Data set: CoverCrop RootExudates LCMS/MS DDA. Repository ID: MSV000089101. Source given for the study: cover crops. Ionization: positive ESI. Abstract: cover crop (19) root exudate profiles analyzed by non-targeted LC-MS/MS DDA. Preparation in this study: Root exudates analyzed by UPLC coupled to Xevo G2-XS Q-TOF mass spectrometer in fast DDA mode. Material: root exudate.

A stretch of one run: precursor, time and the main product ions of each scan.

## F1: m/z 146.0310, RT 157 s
strong (>30%): 91.0558 104.0507 117.0579 118.0643 128.0561
medium (5-30%): 65.0400 77.0366 77.0427 91.0481 94.0688 97.9991 101.0226 101.0370 101.0438 104.0573 107.8555 118.0531 118.0725 119.0136 128.0480 129.0542 132.0768

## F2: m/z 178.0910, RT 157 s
strong (>30%): 96.0458
medium (5-30%): 77.0264 79.0530 83.0879 89.0331 92.0555 95.0356 105.0377 117.0476 117.0573 123.0321 132.0707 133.0275 133.0345 133.0422 134.0627 134.0980 148.0416 150.0426 151.0294 152.0469 152.0631

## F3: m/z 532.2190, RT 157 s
strong (>30%): 514.2344
medium (5-30%): 208.0699 224.0364 231.0477 242.1380 270.0966 353.1880 370.2002 432.1482 449.7420 477.8337 515.2256 516.2543
weak (<5%): 112.1153 183.9745 261.1673 435.7369 452.2133 454.2347 458.1121 472.2210 473.0518

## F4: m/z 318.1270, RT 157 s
strong (>30%): 144.0437 175.1200
medium (5-30%): 96.0485 112.0923 112.1133 119.0906 124.0872 141.0639 149.0090 151.0941 158.0923 175.0586 198.1551 219.0791 229.1034 231.8688 236.9439 259.0749 259.1257 277.1251 277.1373 284.1186

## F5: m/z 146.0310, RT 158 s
strong (>30%): 77.0388 91.0524 104.0496 117.0586 118.0683 128.0510
medium (5-30%): 75.0269 89.0406 92.0550 101.0384 101.0483 103.0549 104.0414 115.0614 118.0589 119.0558 128.0460 129.0522 130.0274 130.0631 130.0772 131.0727

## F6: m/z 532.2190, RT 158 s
strong (>30%): 514.2288
medium (5-30%): 235.0290 237.1363 270.0879 270.0991 515.2167 515.2376 515.2507
weak (<5%): 209.0114 352.1646 371.2093 381.2591 405.1971 436.1788 496.2523 515.1715

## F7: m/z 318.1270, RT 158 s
strong (>30%): 144.0436
medium (5-30%): 112.1190 116.0528 127.0283 145.0473 158.0977 175.1129 175.1232 203.1154 226.1405 231.0723 236.9976 237.1204 242.0868 253.1088 257.1043 259.1122 259.1248 260.0980 277.1283 282.0425 284.1114

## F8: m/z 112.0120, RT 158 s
strong (>30%): 94.0302
medium (5-30%): 76.0220 95.0333 95.0685
weak (<5%): 68.0134

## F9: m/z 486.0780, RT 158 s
strong (>30%): 147.0240 178.0323
medium (5-30%): 160.0258 175.0340 178.0410 179.0342 213.0885 306.0396 477.6771
weak (<5%): 117.0677 244.1281 375.1407

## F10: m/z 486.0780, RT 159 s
strong (>30%): 147.0243 178.0338
medium (5-30%): 101.0194 160.0272 175.0319 306.0405 307.0421
weak (<5%): 86.1011

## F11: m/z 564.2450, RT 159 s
strong (>30%): 244.1550
medium (5-30%): 81.0332 127.0324 150.0599 159.0627 159.0692 163.0429 178.1188 202.0779 220.0694 226.0179 229.1627 244.1643 370.1820 376.0494 402.2217 403.2132 423.8180 521.2259 521.6005 546.2592 548.2422

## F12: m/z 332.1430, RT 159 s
strong (>30%): 314.1579
medium (5-30%): 108.0463 108.0537 110.0769 112.1072 112.1160 126.0589 168.0710 178.1293 187.1102 188.9655 203.9518 226.1408 226.1564 231.0741 232.0881 244.1185 250.0958 286.0603 288.0573 296.1451 314.1778

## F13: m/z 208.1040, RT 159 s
strong (>30%): 84.9615 108.0454
medium (5-30%): 105.0452 108.0897 109.0492 120.0841
weak (<5%): 83.0892 105.0327 107.0750 119.0563 136.0000 148.9456 149.0556

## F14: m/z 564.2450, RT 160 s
strong (>30%): 81.0319 97.0296 221.0854 244.1477 244.1582 284.0946 291.1649 303.0758 370.1866 402.2119 403.2443 529.2325 547.2703
medium (5-30%): 145.0489 160.9523 264.1219 340.0805 356.7930 385.1149 396.0275 466.0595 533.1581

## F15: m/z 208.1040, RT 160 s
strong (>30%): 84.9580 84.9637 108.0444
medium (5-30%): 82.0640 105.0304 108.0527 109.0412 120.9502 120.9585 121.0254 134.0994 135.0834 148.0391 148.1125 148.1212 149.0602 162.1219
weak (<5%): 78.0312 120.0831 162.1336 176.0433 179.0904

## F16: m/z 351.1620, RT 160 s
strong (>30%): 269.1135
medium (5-30%): 55.0545 71.0754 100.1058 127.0824 149.0736 174.0532 179.0940 180.1019 188.0681 197.0982 217.0615 228.1318 237.0124 240.9889 250.1534 269.0934 270.0883 270.1155 286.1223 292.1628 334.1043

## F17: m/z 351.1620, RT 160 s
strong (>30%): 269.1111
medium (5-30%): 106.0742 111.9715 118.0697 120.0814 123.0404 149.0729 159.0742 170.1202 173.7843 184.9820 185.0798 210.1023 211.1057 217.1047 221.0979 225.0359 239.0991 270.1396 287.1063 307.1320 311.1288

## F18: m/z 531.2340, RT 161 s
strong (>30%): 291.1668 453.2277 513.2509
medium (5-30%): 115.0396 185.0477 208.1369 225.0748 235.0345 243.1373 261.0976 289.1407 292.1727 330.9790 368.1921 383.1673 443.0073 454.2214 483.2426 483.2612 484.2285 514.2243 514.2480

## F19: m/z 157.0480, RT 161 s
strong (>30%): 79.0549 81.0706 98.0930 98.0983
medium (5-30%): 59.0717 59.9857 59.9966 60.9912 72.9859 77.0367 79.0475 79.0617 80.0601 82.0748 99.1002 99.1079 103.0571 111.0433 115.0545 130.0647 141.0746 142.0635

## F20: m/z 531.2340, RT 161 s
strong (>30%): 453.2299 453.2470 513.2427 513.2635 514.2529
medium (5-30%): 86.0942 118.0827 136.0395 231.1488 267.0606 290.1601 291.1682 330.0816 333.1644 341.1600 403.0788 457.0543 460.3137 483.2157 483.2390 514.2032 514.2184

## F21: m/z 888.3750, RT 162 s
strong (>30%): 888.3662
medium (5-30%): 870.3746
weak (<5%): 145.0576 201.0979 262.1691 263.1736 361.0531 366.1354 421.1682 631.7032 634.7527 648.6011 675.6181 700.1820 774.0545 810.3936 843.1142 851.3860 870.3306 871.1481 871.1711 871.2313

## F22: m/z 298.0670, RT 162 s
strong (>30%): 136.0586 136.0659
medium (5-30%): 81.0475 108.0891 112.9645 113.1195 123.0453 124.1125 136.0722 137.0652 141.0699 148.0446 160.0406 165.1176 166.0255 171.1196 193.1429 199.0967 199.1146 201.0733 224.0995 265.1078

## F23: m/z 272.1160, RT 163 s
strong (>30%): 96.0453 111.0445 128.0709
medium (5-30%): 55.0585 69.0381 83.0887 112.0426 112.0511 112.0600 126.0554 128.0796 129.0740 143.0014 156.1025 172.0571 172.0658 190.0673 254.1406
weak (<5%): 70.0263 113.0206 114.0958 116.0821

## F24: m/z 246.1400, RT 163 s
strong (>30%): 68.0485 68.0543 69.0376 86.0612 87.0447 99.0442 104.0702 104.0762 128.0725 146.0802 228.1611
medium (5-30%): 83.0854 88.0353 88.0416 105.0768 114.0571 123.0628 132.0676 164.0874 164.0976 186.1513 187.0885

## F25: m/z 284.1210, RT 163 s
strong (>30%): 181.0503 225.0786
medium (5-30%): 153.0568 181.0625 182.0558
weak (<5%): 226.0880

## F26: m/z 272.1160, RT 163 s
strong (>30%): 96.0433 111.0460 128.0719 172.0629
medium (5-30%): 68.0277 70.0341 83.0830 83.0889 96.0494 96.0551 112.1125 118.9228 122.0242 126.0624 142.0792 149.0606 173.0662 174.0067 254.1361 254.1491
weak (<5%): 68.0229 112.0468

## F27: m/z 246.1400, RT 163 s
strong (>30%): 87.0462 104.0730 128.0704 186.1505 228.1608
medium (5-30%): 68.0475 68.0542 69.0328 69.0376 83.0876 85.0282 86.0625 97.0265 99.0466 100.0741 104.0666 114.0540 132.0707 146.0841 147.0853 164.0913 229.1595

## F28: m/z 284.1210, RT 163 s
strong (>30%): 181.0504 225.0768
medium (5-30%): 153.0590 225.0897 226.0785
weak (<5%): 182.0518

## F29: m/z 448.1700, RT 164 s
strong (>30%): 259.1194
medium (5-30%): 284.1127 284.1262 301.1395 406.1725
weak (<5%): 151.0659 285.1217 430.1797

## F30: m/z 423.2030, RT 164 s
strong (>30%): 228.1594 229.1604 268.0565 323.1276 323.1412
medium (5-30%): 108.0847 136.0844 192.0326 229.1723 238.1549 244.1630 247.1740 261.1434 261.1547 270.0929 280.1385 324.1245 380.2130 388.1623 405.1788 405.2404 406.1408
